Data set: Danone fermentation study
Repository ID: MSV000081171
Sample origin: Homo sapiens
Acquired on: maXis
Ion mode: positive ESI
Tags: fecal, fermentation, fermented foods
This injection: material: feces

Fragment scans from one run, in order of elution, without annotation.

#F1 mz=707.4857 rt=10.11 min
mz:639.4971 int:1000
mz:365.1360 int:962
mz:640.5003 int:403
mz:366.1386 int:219
mz:705.4695 int:155
mz:707.4950 int:83
mz:641.5027 int:82
mz:705.7979 int:73
mz:705.5628 int:62
mz:704.9858 int:56
mz:704.4814 int:55
mz:705.5276 int:53
mz:639.4017 int:47
mz:687.4787 int:43
mz:365.0721 int:39
mz:117.0922 int:38
mz:389.2445 int:36
mz:704.8141 int:34

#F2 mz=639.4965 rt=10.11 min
mz:639.4969 int:1000
mz:337.1031 int:115
mz:637.1819 int:108
mz:325.2023 int:94
mz:637.4344 int:89
mz:636.9277 int:82
mz:87.0435 int:81
mz:637.9434 int:79
mz:637.5419 int:60
mz:101.0715 int:56
mz:265.2465 int:51
mz:636.5547 int:46
mz:88.0515 int:45
mz:266.8521 int:44
mz:637.6979 int:43
mz:357.2520 int:38
mz:516.8497 int:37
mz:326.2078 int:36

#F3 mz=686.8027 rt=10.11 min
mz:686.8060 int:1000
mz:668.1213 int:96
mz:684.4811 int:91
mz:684.8169 int:82
mz:175.1339 int:80
mz:389.2574 int:78
mz:305.8735 int:75
mz:667.4499 int:69
mz:286.8599 int:59
mz:267.1799 int:56
mz:215.1436 int:51
mz:666.7770 int:47
mz:322.2055 int:46
mz:185.1179 int:44
mz:466.3000 int:44
mz:667.7901 int:42
mz:685.1453 int:42
mz:684.4362 int:39

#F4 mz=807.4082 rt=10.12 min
mz:639.4951 int:1000
mz:640.4968 int:363
mz:803.2110 int:353
mz:803.5543 int:344
mz:805.5284 int:173
mz:805.5931 int:146
mz:803.8889 int:141
mz:783.5394 int:122
mz:804.5447 int:121
mz:641.5002 int:90
mz:804.5972 int:83
mz:783.8784 int:77
mz:784.2010 int:76
mz:639.4359 int:73
mz:784.5487 int:72
mz:87.0453 int:65
mz:803.7955 int:58
mz:727.4854 int:56

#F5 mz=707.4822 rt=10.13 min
mz:365.1350 int:1000
mz:639.4977 int:989
mz:640.4977 int:433
mz:366.1403 int:227
mz:641.4990 int:108
mz:707.4825 int:100
mz:705.7979 int:89
mz:704.4647 int:66
mz:705.4799 int:65
mz:640.4424 int:55
mz:705.5581 int:54
mz:704.7971 int:46
mz:687.1688 int:32
mz:642.5063 int:31
mz:117.0939 int:29
mz:453.3075 int:27
mz:705.4199 int:26
mz:302.2106 int:25

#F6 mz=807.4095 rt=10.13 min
mz:639.4976 int:1000
mz:640.4993 int:463
mz:803.5603 int:334
mz:803.2162 int:326
mz:803.8918 int:278
mz:805.5253 int:120
mz:783.5407 int:80
mz:641.5231 int:69
mz:804.5488 int:51
mz:804.0817 int:48
mz:803.6318 int:47
mz:255.1616 int:46
mz:99.0807 int:45
mz:337.2647 int:44
mz:759.5198 int:44
mz:805.6344 int:44
mz:520.7774 int:43
mz:804.5892 int:43

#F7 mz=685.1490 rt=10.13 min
mz:117.0905 int:1000
mz:175.1371 int:723
mz:81.0315 int:628
mz:409.2552 int:569
mz:667.4614 int:555
mz:682.5568 int:496
mz:683.4822 int:496
mz:683.4495 int:489
mz:365.1323 int:460
mz:233.1713 int:445
mz:685.1571 int:423
mz:186.1229 int:416
mz:403.2448 int:402
mz:467.8168 int:380
mz:313.2001 int:372
mz:438.2926 int:372
mz:681.5527 int:365
mz:351.2236 int:358

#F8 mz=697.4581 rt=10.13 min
mz:695.5114 int:1000
mz:639.4907 int:952
mz:695.2404 int:521
mz:87.0446 int:467
mz:694.9753 int:467
mz:695.1902 int:364
mz:554.3704 int:340
mz:438.2967 int:309
mz:115.0688 int:297
mz:640.5026 int:291
mz:695.5900 int:267
mz:670.4040 int:255
mz:693.5478 int:255
mz:694.6071 int:255
mz:119.0862 int:249
mz:675.4094 int:249
mz:383.2237 int:230
mz:413.2563 int:230

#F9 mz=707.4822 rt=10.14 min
mz:365.1344 int:1000
mz:639.4934 int:841
mz:640.4989 int:311
mz:705.4749 int:214
mz:366.1429 int:105
mz:641.4995 int:103
mz:707.4814 int:89
mz:704.9744 int:86
mz:337.1007 int:66
mz:705.8065 int:61
mz:704.8300 int:56
mz:367.1499 int:49
mz:704.4432 int:45
mz:455.3070 int:41
mz:704.5554 int:39
mz:679.4742 int:38
mz:117.0931 int:35
mz:640.4326 int:32

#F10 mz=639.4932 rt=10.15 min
mz:639.4946 int:1000
mz:337.1077 int:384
mz:637.1876 int:255
mz:637.4413 int:195
mz:637.9290 int:187
mz:637.5303 int:146
mz:325.1957 int:144
mz:637.1023 int:142
mz:87.0469 int:108
mz:175.1485 int:93
mz:337.0782 int:93
mz:101.0694 int:85
mz:438.2839 int:85
mz:636.3823 int:83
mz:326.1798 int:81
mz:380.2463 int:81
mz:636.7678 int:81
mz:311.2896 int:79

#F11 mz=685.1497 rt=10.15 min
mz:685.1406 int:1000
mz:175.1327 int:916
mz:81.0312 int:800
mz:387.2361 int:768
mz:244.1672 int:613
mz:668.1244 int:600
mz:445.2723 int:594
mz:505.3302 int:568
mz:305.1903 int:542
mz:99.0840 int:503
mz:186.1224 int:497
mz:325.2256 int:484
mz:101.0944 int:458
mz:683.4252 int:452
mz:115.0735 int:426
mz:350.2303 int:419
mz:681.9031 int:419
mz:87.0434 int:413

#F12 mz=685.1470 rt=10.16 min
mz:685.1461 int:1000
mz:267.1807 int:759
mz:115.0734 int:674
mz:679.4937 int:663
mz:563.3765 int:602
mz:447.3000 int:596
mz:286.1823 int:560
mz:325.2180 int:560
mz:681.5401 int:482
mz:683.5106 int:476
mz:117.0931 int:464
mz:437.2827 int:458
mz:301.2079 int:440
mz:305.2043 int:428
mz:233.1771 int:404
mz:87.0441 int:385
mz:228.1459 int:379
mz:683.4445 int:374

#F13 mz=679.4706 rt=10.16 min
mz:365.1351 int:1000
mz:337.1029 int:462
mz:677.4058 int:228
mz:366.1385 int:201
mz:677.1276 int:158
mz:676.7891 int:126
mz:679.4615 int:76
mz:365.0865 int:67
mz:99.0794 int:54
mz:117.0896 int:49
mz:215.1429 int:46
mz:677.7918 int:42
mz:675.9402 int:38
mz:108.0885 int:31
mz:247.1606 int:30
mz:338.1062 int:30
mz:554.3558 int:30
mz:380.2461 int:29

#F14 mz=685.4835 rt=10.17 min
mz:117.0930 int:1000
mz:175.1316 int:636
mz:563.3819 int:585
mz:267.1783 int:550
mz:621.4125 int:500
mz:447.2927 int:469
mz:467.3161 int:411
mz:679.4490 int:372
mz:438.2927 int:368
mz:505.3311 int:322
mz:247.8281 int:306
mz:331.2188 int:279
mz:81.0300 int:271
mz:233.1667 int:267
mz:215.1512 int:264
mz:622.4214 int:264
mz:323.9036 int:256
mz:466.3178 int:256

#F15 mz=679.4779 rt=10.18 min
mz:365.1352 int:1000
mz:337.1039 int:407
mz:677.1186 int:195
mz:676.7807 int:184
mz:366.1415 int:178
mz:677.4132 int:174
mz:677.4487 int:144
mz:338.1082 int:85
mz:677.8047 int:84
mz:117.0919 int:80
mz:367.1389 int:48
mz:676.4880 int:41
mz:331.2158 int:40
mz:663.4581 int:37
mz:99.0823 int:36
mz:363.9128 int:36
mz:247.8331 int:34
mz:397.2755 int:34

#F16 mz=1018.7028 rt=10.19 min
mz:1018.7080 int:1000
mz:1016.2250 int:124
mz:1015.2155 int:115
mz:1016.7253 int:111
mz:1015.7241 int:72
mz:795.5593 int:40
mz:99.0808 int:35
mz:87.0447 int:32
mz:1016.0577 int:25
mz:796.5477 int:24
mz:389.2406 int:23
mz:417.2456 int:23
mz:233.1774 int:21
mz:291.2249 int:21
mz:994.6749 int:21
mz:677.4329 int:21
mz:1016.1221 int:21
mz:853.6080 int:20

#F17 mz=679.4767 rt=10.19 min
mz:365.1353 int:1000
mz:337.1057 int:498
mz:366.1393 int:297
mz:677.1253 int:191
mz:677.4545 int:158
mz:677.4110 int:155
mz:676.7909 int:142
mz:338.1075 int:92
mz:233.1741 int:78
mz:117.0883 int:77
mz:677.7866 int:65
mz:267.1822 int:62
mz:247.8301 int:56
mz:367.1425 int:45
mz:409.2719 int:45
mz:186.1230 int:42
mz:503.3238 int:40
mz:679.4734 int:38

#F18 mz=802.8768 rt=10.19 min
mz:802.8787 int:1000
mz:801.2115 int:244
mz:800.8961 int:230
mz:800.5533 int:207
mz:87.0454 int:122
mz:258.1666 int:81
mz:799.6390 int:78
mz:800.6419 int:76
mz:117.0922 int:73
mz:798.9031 int:60
mz:799.5486 int:58
mz:799.2046 int:46
mz:801.0341 int:44
mz:783.5372 int:43
mz:801.2824 int:41
mz:639.4930 int:41
mz:794.1819 int:41
mz:487.3211 int:39

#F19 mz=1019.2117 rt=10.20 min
mz:1019.2086 int:1000
mz:1017.6853 int:493
mz:1016.7370 int:138
mz:1016.2188 int:118
mz:1015.2089 int:97
mz:1015.7059 int:73
mz:1017.2390 int:64
mz:994.6800 int:56
mz:87.0445 int:44
mz:995.1890 int:31
mz:679.4604 int:29
mz:679.5021 int:26
mz:331.2057 int:26
mz:1017.5496 int:25
mz:203.1249 int:24
mz:505.3374 int:22
mz:117.0905 int:20
mz:737.5082 int:20

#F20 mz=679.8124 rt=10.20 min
mz:365.1367 int:1000
mz:337.1052 int:451
mz:366.1386 int:219
mz:677.1285 int:167
mz:677.4194 int:154
mz:676.7874 int:139
mz:677.7948 int:89
mz:338.1066 int:81
mz:81.0320 int:73
mz:99.0786 int:72
mz:87.0433 int:57
mz:267.1800 int:54
mz:175.1324 int:53
mz:117.0894 int:49
mz:447.2975 int:47
mz:380.2468 int:44
mz:389.2512 int:41
mz:676.4731 int:39

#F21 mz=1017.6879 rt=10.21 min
mz:1017.6862 int:1000
mz:1015.7011 int:306
mz:1015.2019 int:161
mz:737.5017 int:104
mz:175.1352 int:84
mz:994.6784 int:76
mz:87.0446 int:74
mz:1013.7281 int:67
mz:117.0927 int:62
mz:621.4128 int:56
mz:331.2134 int:55
mz:81.0311 int:52
mz:995.1877 int:46
mz:203.1227 int:46
mz:795.5414 int:44
mz:99.0798 int:40
mz:679.5140 int:40
mz:995.6647 int:40

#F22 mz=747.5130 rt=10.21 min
mz:701.5159 int:1000
mz:702.5193 int:539
mz:745.5068 int:216
mz:703.5145 int:171
mz:744.1620 int:162
mz:744.5054 int:149
mz:419.2503 int:148
mz:745.8483 int:141
mz:744.8261 int:111
mz:745.5549 int:111
mz:365.1353 int:97
mz:745.1871 int:72
mz:687.4683 int:67
mz:701.3889 int:64
mz:420.2647 int:62
mz:90.9742 int:57
mz:743.5276 int:55
mz:744.7275 int:53

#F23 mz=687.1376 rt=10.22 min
mz:687.1361 int:1000
mz:685.4368 int:76
mz:685.4797 int:73
mz:685.1508 int:58
mz:684.8055 int:49
mz:117.0903 int:46
mz:679.4682 int:39
mz:81.0318 int:37
mz:186.1237 int:30
mz:684.4724 int:28
mz:99.0817 int:27
mz:233.1753 int:24
mz:267.1748 int:23
mz:87.0427 int:22
mz:389.2516 int:22
mz:496.3251 int:22
mz:305.8690 int:21
mz:175.1335 int:19

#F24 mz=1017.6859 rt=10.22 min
mz:1017.6893 int:1000
mz:1015.2082 int:211
mz:1015.7050 int:184
mz:621.4209 int:94
mz:87.0444 int:70
mz:995.6644 int:59
mz:679.4544 int:57
mz:737.4975 int:53
mz:735.4866 int:48
mz:911.6117 int:48
mz:853.5865 int:47
mz:701.5101 int:44
mz:995.1868 int:41
mz:1015.6077 int:39
mz:447.3023 int:39
mz:1014.7653 int:38
mz:215.1609 int:38
mz:912.6278 int:37

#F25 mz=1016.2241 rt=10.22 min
mz:1016.2189 int:1000
mz:87.0435 int:430
mz:995.1671 int:337
mz:795.5472 int:288
mz:737.5120 int:204
mz:679.4556 int:197
mz:994.6849 int:197
mz:995.6763 int:195
mz:1013.7294 int:191
mz:389.2507 int:180
mz:233.1868 int:168
mz:969.6766 int:151
mz:621.4170 int:142
mz:1012.7410 int:138
mz:1014.2442 int:138
mz:679.5261 int:133
mz:854.5943 int:131
mz:445.2729 int:125

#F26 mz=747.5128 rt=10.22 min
mz:701.5073 int:1000
mz:702.5140 int:577
mz:744.1545 int:157
mz:701.4487 int:135
mz:745.5073 int:134
mz:744.8418 int:128
mz:327.2239 int:115
mz:745.6114 int:113
mz:745.5685 int:106
mz:419.2541 int:105
mz:743.5734 int:101
mz:703.5215 int:99
mz:687.1434 int:95
mz:744.8052 int:84
mz:745.1830 int:72
mz:256.1455 int:63
mz:706.9828 int:59
mz:463.3520 int:58

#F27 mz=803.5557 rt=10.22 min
mz:803.5583 int:1000
mz:800.8944 int:638
mz:801.2327 int:467
mz:801.5657 int:367
mz:800.5513 int:348
mz:801.9127 int:312
mz:87.0455 int:243
mz:800.0354 int:127
mz:799.5350 int:109
mz:175.1355 int:102
mz:612.4089 int:102
mz:641.4376 int:98
mz:801.6586 int:97
mz:117.0913 int:96
mz:784.1945 int:89
mz:303.1999 int:85
mz:99.0835 int:77
mz:255.1555 int:77

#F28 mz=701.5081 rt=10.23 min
mz:701.5085 int:1000
mz:699.4672 int:301
mz:698.4509 int:300
mz:698.9502 int:271
mz:419.2528 int:253
mz:699.9799 int:180
mz:697.5412 int:66
mz:698.5554 int:66
mz:421.2634 int:57
mz:365.1358 int:56
mz:699.6097 int:53
mz:420.2543 int:51
mz:327.2210 int:48
mz:699.5466 int:48
mz:386.2400 int:43
mz:389.2314 int:41
mz:235.1332 int:29
mz:101.0823 int:28

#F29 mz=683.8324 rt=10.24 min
mz:366.1415 int:1000
mz:447.2934 int:921
mz:117.0914 int:895
mz:365.1341 int:887
mz:99.0799 int:838
mz:679.4614 int:819
mz:389.2550 int:800
mz:186.1256 int:792
mz:563.3764 int:692
mz:81.0293 int:689
mz:247.8313 int:678
mz:338.1097 int:573
mz:621.4178 int:562
mz:87.0433 int:560
mz:505.3378 int:551
mz:438.2828 int:541
mz:496.3314 int:541
mz:273.1859 int:511

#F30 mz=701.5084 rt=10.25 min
mz:701.5116 int:1000
mz:698.4528 int:378
mz:699.4785 int:341
mz:419.2539 int:282
mz:698.9581 int:259
mz:699.9788 int:252
mz:697.5571 int:112
mz:698.5577 int:80
mz:414.2987 int:72
mz:200.1185 int:66
mz:87.0429 int:57
mz:420.2535 int:53
mz:282.7595 int:44
mz:389.2490 int:44
mz:699.8141 int:43
mz:351.2178 int:42
mz:401.2395 int:42
mz:665.4396 int:42

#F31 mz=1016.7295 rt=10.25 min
mz:1016.7295 int:1000
mz:1015.2046 int:629
mz:87.0447 int:279
mz:679.4594 int:185
mz:737.5068 int:183
mz:995.1803 int:181
mz:505.3432 int:166
mz:680.4797 int:162
mz:795.5480 int:162
mz:994.6758 int:162
mz:1012.7385 int:136
mz:621.4139 int:135
mz:911.6371 int:135
mz:853.5887 int:128
mz:447.2888 int:127
mz:233.1781 int:121
mz:1013.2111 int:112
mz:969.6696 int:104

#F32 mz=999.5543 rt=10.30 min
mz:337.1045 int:1000
mz:338.1079 int:208
mz:685.4372 int:158
mz:686.4370 int:72
mz:339.1084 int:40
mz:999.5491 int:31
mz:687.4420 int:24

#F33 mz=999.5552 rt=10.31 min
mz:337.1048 int:1000
mz:338.1095 int:188
mz:685.4352 int:157
mz:686.4415 int:60
mz:999.5620 int:24
mz:687.4402 int:20

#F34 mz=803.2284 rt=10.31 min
mz:803.2231 int:1000
mz:801.5760 int:162
mz:801.2343 int:145
mz:800.5490 int:89
mz:554.3781 int:52
mz:800.8881 int:50
mz:101.0941 int:46
mz:612.4211 int:39
mz:467.3127 int:38
mz:447.2895 int:37
mz:175.1310 int:36
mz:795.5626 int:35
mz:799.5676 int:35
mz:505.3351 int:33
mz:371.2431 int:31
mz:255.1526 int:28
mz:687.1400 int:26
mz:81.0303 int:26

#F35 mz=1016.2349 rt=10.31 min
mz:1016.2314 int:1000
mz:795.5526 int:317
mz:87.0437 int:276
mz:679.4576 int:275
mz:563.3752 int:222
mz:853.5819 int:216
mz:995.1821 int:215
mz:737.4982 int:204
mz:994.6848 int:195
mz:911.6213 int:185
mz:621.4180 int:177
mz:995.6979 int:173
mz:117.0923 int:157
mz:1014.2488 int:151
mz:854.5765 int:147
mz:505.3363 int:133
mz:1012.7230 int:116
mz:622.4254 int:115

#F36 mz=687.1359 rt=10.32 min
mz:687.1362 int:1000
mz:685.4345 int:848
mz:685.1481 int:58
mz:679.4665 int:38
mz:247.8290 int:31
mz:117.0905 int:30
mz:305.8725 int:28
mz:505.3326 int:22
mz:175.1333 int:22
mz:679.8045 int:20
mz:409.2648 int:19
mz:621.4139 int:19
mz:267.1773 int:19
mz:215.1427 int:18
mz:244.1652 int:17

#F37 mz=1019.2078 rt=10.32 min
mz:1019.2084 int:1000
mz:1017.6850 int:153
mz:1016.2257 int:141
mz:1016.7294 int:116
mz:1017.2342 int:78
mz:1015.7266 int:31
mz:1015.2069 int:24
mz:87.0430 int:23
mz:117.0913 int:21
mz:795.5452 int:19
mz:737.5011 int:17
mz:447.2968 int:16
mz:854.5941 int:14
mz:679.4612 int:14
mz:563.3750 int:14
mz:505.3348 int:13
mz:911.6264 int:13
mz:853.5818 int:12

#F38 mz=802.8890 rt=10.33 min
mz:802.8845 int:1000
mz:801.2280 int:203
mz:800.8764 int:129
mz:800.5538 int:86
mz:215.1458 int:71
mz:117.0887 int:69
mz:496.3255 int:62
mz:554.3770 int:55
mz:467.2999 int:54
mz:737.5039 int:54
mz:447.2894 int:53
mz:799.6204 int:44
mz:363.9109 int:40
mz:612.4136 int:39
mz:564.3937 int:37
mz:621.4228 int:37
mz:402.9423 int:36
mz:799.5528 int:36

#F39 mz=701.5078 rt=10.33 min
mz:701.5087 int:1000
mz:698.4555 int:416
mz:698.9540 int:387
mz:699.4594 int:350
mz:419.2514 int:297
mz:699.9785 int:125
mz:420.2632 int:99
mz:403.2446 int:80
mz:365.1419 int:77
mz:697.5472 int:67
mz:214.1407 int:66
mz:699.5567 int:63
mz:217.1768 int:61
mz:698.5291 int:60
mz:445.2738 int:58
mz:438.2843 int:50
mz:524.4192 int:46
mz:675.8555 int:46

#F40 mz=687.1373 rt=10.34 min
mz:687.1383 int:1000
mz:685.4362 int:577
mz:685.1472 int:38
mz:679.4671 int:33
mz:305.8720 int:32
mz:117.0912 int:27
mz:438.2854 int:23
mz:621.4183 int:22
mz:247.8296 int:22
mz:409.2664 int:21
mz:447.2935 int:21
mz:467.3107 int:21
mz:267.1784 int:21
mz:99.0790 int:21
mz:496.3285 int:19
mz:389.2498 int:19
mz:175.1325 int:18
mz:505.3281 int:18

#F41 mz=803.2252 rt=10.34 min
mz:803.2255 int:1000
mz:801.5660 int:234
mz:801.2332 int:230
mz:800.5555 int:82
mz:117.0910 int:74
mz:737.5098 int:57
mz:795.5444 int:50
mz:799.5673 int:48
mz:233.1726 int:41
mz:612.9119 int:41
mz:175.1318 int:38
mz:325.2202 int:37
mz:525.3530 int:37
mz:801.3467 int:35
mz:273.1913 int:31
mz:801.0208 int:31
mz:438.2892 int:30
mz:800.8897 int:30

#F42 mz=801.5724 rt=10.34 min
mz:801.5732 int:1000
mz:99.0780 int:341
mz:117.0924 int:341
mz:175.1349 int:327
mz:467.3137 int:319
mz:797.6113 int:299
mz:215.1425 int:244
mz:244.1696 int:233
mz:621.4147 int:230
mz:799.5670 int:230
mz:799.2352 int:224
mz:159.1374 int:219
mz:795.5508 int:219
mz:447.2975 int:213
mz:679.4595 int:211
mz:331.2108 int:208
mz:429.2798 int:208
mz:525.3472 int:208

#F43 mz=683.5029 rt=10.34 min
mz:389.2503 int:1000
mz:505.3339 int:1000
mz:365.1339 int:983
mz:117.0917 int:955
mz:286.8601 int:793
mz:438.2863 int:753
mz:663.4540 int:753
mz:621.4176 int:709
mz:366.1405 int:587
mz:380.2499 int:579
mz:563.3734 int:579
mz:496.3257 int:576
mz:447.2936 int:575
mz:248.1667 int:563
mz:409.2690 int:562
mz:679.4587 int:559
mz:81.0306 int:543
mz:325.2174 int:543

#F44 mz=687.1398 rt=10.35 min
mz:687.1390 int:1000
mz:685.4375 int:530
mz:685.1509 int:47
mz:117.0903 int:29
mz:215.1435 int:26
mz:247.8311 int:24
mz:621.4184 int:24
mz:305.8722 int:23
mz:447.2993 int:22
mz:186.1244 int:21
mz:679.4651 int:21
mz:267.1774 int:19
mz:325.2213 int:19
mz:496.3307 int:19
mz:81.0314 int:18
mz:505.3380 int:18
mz:99.0794 int:17
mz:409.2708 int:17

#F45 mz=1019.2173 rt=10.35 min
mz:1019.2112 int:1000
mz:1016.7344 int:131
mz:1017.6860 int:123
mz:1016.2274 int:92
mz:1017.2372 int:79
mz:853.5925 int:22
mz:911.6279 int:21
mz:1015.7114 int:20
mz:679.4666 int:20
mz:621.4088 int:19
mz:1015.7495 int:19
mz:1015.2225 int:17
mz:87.0435 int:16
mz:1015.6621 int:16
mz:737.5032 int:16
mz:795.5419 int:15
mz:563.3802 int:15
mz:99.0830 int:15

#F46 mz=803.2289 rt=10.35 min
mz:803.2223 int:1000
mz:801.5740 int:205
mz:801.2366 int:190
mz:496.3315 int:60
mz:175.1360 int:53
mz:563.3786 int:49
mz:800.5528 int:46
mz:800.8969 int:44
mz:117.0910 int:37
mz:438.2864 int:36
mz:799.6409 int:33
mz:800.2376 int:33
mz:737.4989 int:33
mz:467.3053 int:32
mz:87.0449 int:31
mz:505.3289 int:31
mz:525.8542 int:31
mz:157.1211 int:27

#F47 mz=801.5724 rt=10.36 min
mz:801.5718 int:1000
mz:467.3080 int:326
mz:799.5816 int:326
mz:799.9235 int:307
mz:87.0461 int:278
mz:525.3508 int:272
mz:795.5533 int:261
mz:679.4595 int:237
mz:554.3772 int:232
mz:680.4645 int:224
mz:799.5302 int:208
mz:737.5048 int:205
mz:447.2910 int:199
mz:797.5594 int:199
mz:380.2445 int:197
mz:157.1243 int:191
mz:117.0927 int:186
mz:115.0739 int:183

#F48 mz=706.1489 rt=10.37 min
mz:365.1348 int:1000
mz:706.1476 int:610
mz:687.1417 int:364
mz:366.1389 int:229
mz:686.8041 int:219
mz:702.5106 int:133
mz:704.1562 int:101
mz:687.4728 int:100
mz:704.4961 int:95
mz:703.8093 int:92
mz:117.0902 int:59
mz:687.8140 int:56
mz:87.0426 int:52
mz:337.1016 int:45
mz:99.0791 int:43
mz:703.5150 int:39
mz:704.5666 int:39
mz:233.1696 int:38

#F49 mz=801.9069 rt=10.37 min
mz:801.9086 int:1000
mz:175.1333 int:517
mz:795.5414 int:411
mz:438.2891 int:407
mz:679.4590 int:370
mz:799.5171 int:364
mz:467.3063 int:357
mz:505.3326 int:326
mz:305.8711 int:317
mz:117.0907 int:314
mz:799.2618 int:307
mz:447.2996 int:301
mz:496.3283 int:301
mz:737.5027 int:276
mz:351.2275 int:266
mz:399.2349 int:260
mz:409.2671 int:251
mz:267.1761 int:235

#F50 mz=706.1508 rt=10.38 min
mz:365.1377 int:1000
mz:706.1517 int:981
mz:687.1423 int:290
mz:686.8044 int:245
mz:366.1390 int:180
mz:704.1573 int:117
mz:704.4772 int:115
mz:687.4658 int:90
mz:687.8080 int:85
mz:419.2494 int:72
mz:703.8256 int:68
mz:87.0448 int:58
mz:117.0914 int:57
mz:703.5305 int:51
mz:496.3498 int:45
mz:305.8647 int:45
mz:244.1732 int:44
mz:99.0823 int:43

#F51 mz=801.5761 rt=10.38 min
mz:801.5735 int:1000
mz:799.5742 int:351
mz:795.5497 int:333
mz:389.2526 int:306
mz:799.6252 int:301
mz:117.0897 int:299
mz:447.2964 int:299
mz:797.5762 int:245
mz:796.2325 int:222
mz:445.2753 int:215
mz:554.3766 int:203
mz:679.4684 int:192
mz:233.1723 int:186
mz:737.4967 int:182
mz:505.3314 int:176
mz:438.2880 int:165
mz:331.2087 int:161
mz:344.9011 int:161

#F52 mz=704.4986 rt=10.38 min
mz:365.1356 int:1000
mz:366.1380 int:202
mz:87.0450 int:183
mz:704.4919 int:138
mz:419.2534 int:122
mz:686.8114 int:115
mz:701.5153 int:92
mz:175.1305 int:75
mz:117.0920 int:74
mz:302.2112 int:67
mz:337.1081 int:61
mz:687.1376 int:58
mz:389.2394 int:55
mz:702.5239 int:55
mz:89.0601 int:54
mz:680.4623 int:54
mz:233.1700 int:51
mz:367.1429 int:51

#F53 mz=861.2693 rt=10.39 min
mz:861.2674 int:1000
mz:857.6677 int:572
mz:859.6091 int:291
mz:858.6739 int:277
mz:803.5648 int:144
mz:803.2272 int:136
mz:858.5826 int:136
mz:859.2692 int:128
mz:802.8935 int:117
mz:857.5587 int:112
mz:157.1283 int:92
mz:859.6704 int:91
mz:549.4314 int:69
mz:87.0452 int:61
mz:496.3372 int:56
mz:313.2029 int:53
mz:803.8898 int:51
mz:448.2942 int:50

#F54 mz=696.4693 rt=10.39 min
mz:696.4749 int:1000
mz:693.5703 int:313
mz:416.3131 int:272
mz:87.0451 int:243
mz:117.0897 int:225
mz:694.4625 int:206
mz:385.2388 int:202
mz:215.1430 int:181
mz:115.0730 int:161
mz:337.1086 int:142
mz:81.0318 int:140
mz:186.1261 int:140
mz:692.8103 int:126
mz:203.1194 int:117
mz:467.3147 int:117
mz:662.0540 int:115
mz:694.8047 int:111
mz:694.5699 int:109

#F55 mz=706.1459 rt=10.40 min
mz:706.1468 int:1000
mz:365.1355 int:728
mz:704.1552 int:169
mz:686.7982 int:161
mz:366.1406 int:149
mz:687.1358 int:144
mz:704.4974 int:131
mz:419.2528 int:107
mz:703.8206 int:107
mz:87.0431 int:70
mz:687.4681 int:63
mz:267.1820 int:62
mz:703.5268 int:56
mz:380.2514 int:54
mz:81.0300 int:45
mz:117.0928 int:43
mz:687.8220 int:43
mz:157.1249 int:42

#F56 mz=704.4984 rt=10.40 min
mz:365.1346 int:1000
mz:419.2589 int:351
mz:704.4907 int:222
mz:701.5126 int:174
mz:366.1387 int:133
mz:387.2376 int:102
mz:420.2638 int:98
mz:686.8120 int:94
mz:417.2496 int:81
mz:467.3001 int:78
mz:365.0908 int:77
mz:505.3339 int:77
mz:687.1374 int:77
mz:117.0925 int:76
mz:702.5486 int:72
mz:285.8488 int:68
mz:99.0784 int:64
mz:247.8310 int:56

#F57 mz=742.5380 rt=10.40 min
mz:742.5361 int:1000
mz:460.2772 int:717
mz:687.1469 int:433
mz:687.4794 int:216
mz:461.2779 int:170
mz:686.7999 int:144
mz:739.5297 int:142
mz:457.2895 int:138
mz:687.8149 int:138
mz:739.8265 int:127
mz:739.5887 int:95
mz:740.5117 int:87
mz:738.4927 int:86
mz:419.2615 int:80
mz:401.2388 int:76
mz:701.5000 int:67
mz:261.1634 int:64
mz:632.5897 int:64

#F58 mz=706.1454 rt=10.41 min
mz:706.1500 int:1000
mz:365.1360 int:648
mz:419.2544 int:165
mz:704.4966 int:162
mz:366.1401 int:146
mz:687.1376 int:124
mz:686.8077 int:100
mz:703.8141 int:97
mz:703.5231 int:89
mz:704.1440 int:83
mz:687.4630 int:58
mz:679.4600 int:55
mz:286.8631 int:50
mz:420.2649 int:50
mz:371.2437 int:49
mz:687.8040 int:49
mz:305.8768 int:42
mz:175.1358 int:42

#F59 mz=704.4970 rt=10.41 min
mz:365.1358 int:1000
mz:366.1370 int:339
mz:87.0431 int:241
mz:419.2526 int:212
mz:702.5225 int:156
mz:186.1251 int:155
mz:99.0788 int:128
mz:687.1394 int:123
mz:641.4338 int:116
mz:115.0760 int:113
mz:702.8435 int:97
mz:81.0305 int:96
mz:447.2909 int:96
mz:563.3735 int:92
mz:554.3704 int:87
mz:417.2625 int:86
mz:701.5029 int:82
mz:702.8063 int:82

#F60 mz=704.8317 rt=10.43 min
mz:365.1354 int:1000
mz:419.2487 int:212
mz:704.8225 int:199
mz:87.0450 int:179
mz:99.0798 int:144
mz:702.4975 int:136
mz:366.1375 int:119
mz:287.1867 int:113
mz:686.8018 int:106
mz:157.1231 int:105
mz:438.2885 int:104
mz:701.5225 int:104
mz:402.9416 int:90
mz:267.1729 int:88
mz:229.1418 int:81
mz:227.8154 int:76
mz:233.1709 int:76
mz:247.8269 int:75

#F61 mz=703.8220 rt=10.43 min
mz:365.1358 int:1000
mz:87.0434 int:457
mz:419.2497 int:297
mz:247.8294 int:220
mz:703.8132 int:217
mz:233.1704 int:202
mz:117.0927 int:197
mz:366.1378 int:196
mz:699.9650 int:196
mz:563.3743 int:147
mz:175.1306 int:143
mz:99.0786 int:129
mz:186.1236 int:118
mz:701.5369 int:113
mz:200.1216 int:112
mz:365.0937 int:110
mz:701.4835 int:109
mz:698.8163 int:102

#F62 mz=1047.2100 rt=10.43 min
mz:1047.2070 int:1000
mz:1045.2390 int:154
mz:1044.2317 int:118
mz:1044.7323 int:112
mz:1023.6955 int:66
mz:1025.1920 int:59
mz:1019.2158 int:47
mz:1024.6683 int:44
mz:795.5551 int:43
mz:1024.7120 int:41
mz:1018.7066 int:40
mz:1025.6763 int:38
mz:175.1345 int:34
mz:1045.0828 int:34
mz:960.1263 int:34
mz:766.5108 int:33
mz:341.1954 int:32
mz:371.2468 int:31

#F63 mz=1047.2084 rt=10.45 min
mz:1047.2058 int:1000
mz:1044.7372 int:248
mz:1045.2396 int:196
mz:87.0446 int:136
mz:1044.2374 int:98
mz:1019.2217 int:58
mz:853.5961 int:50
mz:117.0893 int:41
mz:1024.7087 int:40
mz:175.1342 int:36
mz:1024.2095 int:35
mz:1023.6985 int:35
mz:561.3494 int:34
mz:823.5502 int:34
mz:795.5244 int:33
mz:1019.7137 int:31
mz:1018.7064 int:28
mz:1025.2030 int:27

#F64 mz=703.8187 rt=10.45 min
mz:365.1334 int:1000
mz:87.0441 int:415
mz:703.8148 int:412
mz:700.4800 int:211
mz:701.5192 int:211
mz:366.1406 int:197
mz:467.8127 int:197
mz:81.0317 int:187
mz:157.1197 int:175
mz:563.3671 int:168
mz:117.0926 int:167
mz:583.3881 int:167
mz:699.9873 int:167
mz:273.1898 int:161
mz:99.0819 int:149
mz:438.2872 int:149
mz:186.1214 int:139
mz:233.1700 int:139

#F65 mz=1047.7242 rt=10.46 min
mz:1047.7251 int:1000
mz:1044.7295 int:164
mz:1045.7462 int:158
mz:1045.2332 int:146
mz:1044.2335 int:141
mz:87.0432 int:87
mz:1024.6931 int:67
mz:1024.2064 int:61
mz:1023.6965 int:58
mz:621.4357 int:37
mz:679.4859 int:34
mz:737.5099 int:33
mz:1044.6058 int:29
mz:1018.7227 int:29
mz:969.6527 int:28
mz:995.6794 int:27
mz:705.4769 int:26
mz:415.2268 int:23

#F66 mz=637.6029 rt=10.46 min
mz:101.0706 int:1000
mz:635.4989 int:154
mz:282.2766 int:108
mz:325.1914 int:107
mz:299.3096 int:93
mz:537.5321 int:67
mz:351.2233 int:59
mz:337.1022 int:52
mz:215.1518 int:46
mz:281.3054 int:38
mz:311.2906 int:38
mz:283.2595 int:33
mz:538.5355 int:33
mz:353.2463 int:31
mz:633.9490 int:30
mz:87.9882 int:29
mz:634.4617 int:29
mz:102.1285 int:28

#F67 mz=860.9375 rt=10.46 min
mz:860.9324 int:1000
mz:857.6689 int:847
mz:858.6713 int:573
mz:803.2236 int:197
mz:858.5998 int:171
mz:859.2780 int:169
mz:559.5220 int:121
mz:802.8897 int:107
mz:99.0818 int:96
mz:817.5687 int:96
mz:496.3293 int:92
mz:438.2868 int:78
mz:447.3060 int:71
mz:803.9122 int:71
mz:803.5614 int:69
mz:858.1060 int:69
mz:795.5455 int:66
mz:563.3762 int:65

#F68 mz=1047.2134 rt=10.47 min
mz:1047.2062 int:1000
mz:1044.7255 int:211
mz:1045.2393 int:188
mz:1044.2313 int:184
mz:87.0447 int:158
mz:1024.2112 int:51
mz:737.5100 int:34
mz:117.0899 int:33
mz:505.3474 int:30
mz:99.0800 int:29
mz:175.1333 int:28
mz:1024.6857 int:26
mz:157.1204 int:25
mz:1028.7217 int:21
mz:447.2953 int:19
mz:738.3292 int:19
mz:589.3606 int:19
mz:795.5425 int:18

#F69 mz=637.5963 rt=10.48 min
mz:101.0701 int:1000
mz:337.1028 int:179
mz:282.2784 int:168
mz:325.2042 int:157
mz:635.5026 int:105
mz:635.4633 int:97
mz:538.5461 int:93
mz:351.2267 int:78
mz:634.9344 int:73
mz:338.1170 int:57
mz:635.4022 int:53
mz:283.2667 int:52
mz:102.0741 int:47
mz:229.1342 int:46
mz:299.1599 int:46
mz:594.1679 int:43
mz:261.1411 int:41
mz:525.3646 int:41

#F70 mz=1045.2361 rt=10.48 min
mz:1045.2511 int:1000
mz:87.0440 int:539
mz:1024.2095 int:356
mz:1042.7632 int:293
mz:117.0903 int:267
mz:81.0324 int:238
mz:1041.7561 int:232
mz:649.4102 int:212
mz:261.1658 int:206
mz:603.4017 int:203
mz:737.5057 int:171
mz:969.6575 int:168
mz:679.4566 int:165
mz:271.1506 int:162
mz:1023.7054 int:159
mz:418.2559 int:154
mz:959.6483 int:136
mz:447.2849 int:130

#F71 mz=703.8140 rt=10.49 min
mz:365.1364 int:1000
mz:701.5073 int:399
mz:81.0300 int:394
mz:87.0434 int:332
mz:679.4592 int:332
mz:305.8714 int:321
mz:438.2913 int:319
mz:325.2168 int:270
mz:117.0878 int:258
mz:389.2510 int:257
mz:703.8097 int:257
mz:563.3769 int:248
mz:699.9776 int:227
mz:371.2404 int:226
mz:496.3298 int:224
mz:99.0785 int:223
mz:273.1843 int:216
mz:409.2660 int:203

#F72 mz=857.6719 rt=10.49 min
mz:857.6697 int:1000
mz:803.2234 int:110
mz:803.5582 int:84
mz:554.3778 int:71
mz:559.5255 int:71
mz:87.0434 int:67
mz:409.2738 int:67
mz:855.6697 int:65
mz:467.3164 int:54
mz:853.5880 int:53
mz:283.2637 int:53
mz:853.6601 int:44
mz:115.0779 int:42
mz:117.0935 int:39
mz:853.7181 int:39
mz:854.5887 int:39
mz:467.8108 int:36
mz:157.1020 int:36

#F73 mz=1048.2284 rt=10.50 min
mz:1048.2264 int:1000
mz:1046.7070 int:575
mz:1045.2411 int:172
mz:1045.7496 int:172
mz:1044.7289 int:155
mz:1044.2349 int:125
mz:1046.2577 int:69
mz:1024.2061 int:52
mz:87.0440 int:41
mz:1044.1738 int:25
mz:737.5033 int:23
mz:1024.6857 int:22
mz:854.5888 int:20
mz:1046.0356 int:18
mz:175.1375 int:17
mz:1023.7018 int:17
mz:994.6844 int:16
mz:1025.2231 int:16

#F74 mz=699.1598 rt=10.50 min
mz:696.4720 int:1000
mz:87.0427 int:648
mz:696.7983 int:580
mz:117.0902 int:487
mz:679.4601 int:453
mz:233.1717 int:442
mz:438.2868 int:442
mz:447.2892 int:423
mz:380.2550 int:412
mz:559.5255 int:408
mz:496.3237 int:405
mz:696.1369 int:401
mz:389.2476 int:397
mz:81.0310 int:382
mz:621.4211 int:367
mz:505.3276 int:352
mz:525.3505 int:330
mz:175.1322 int:326
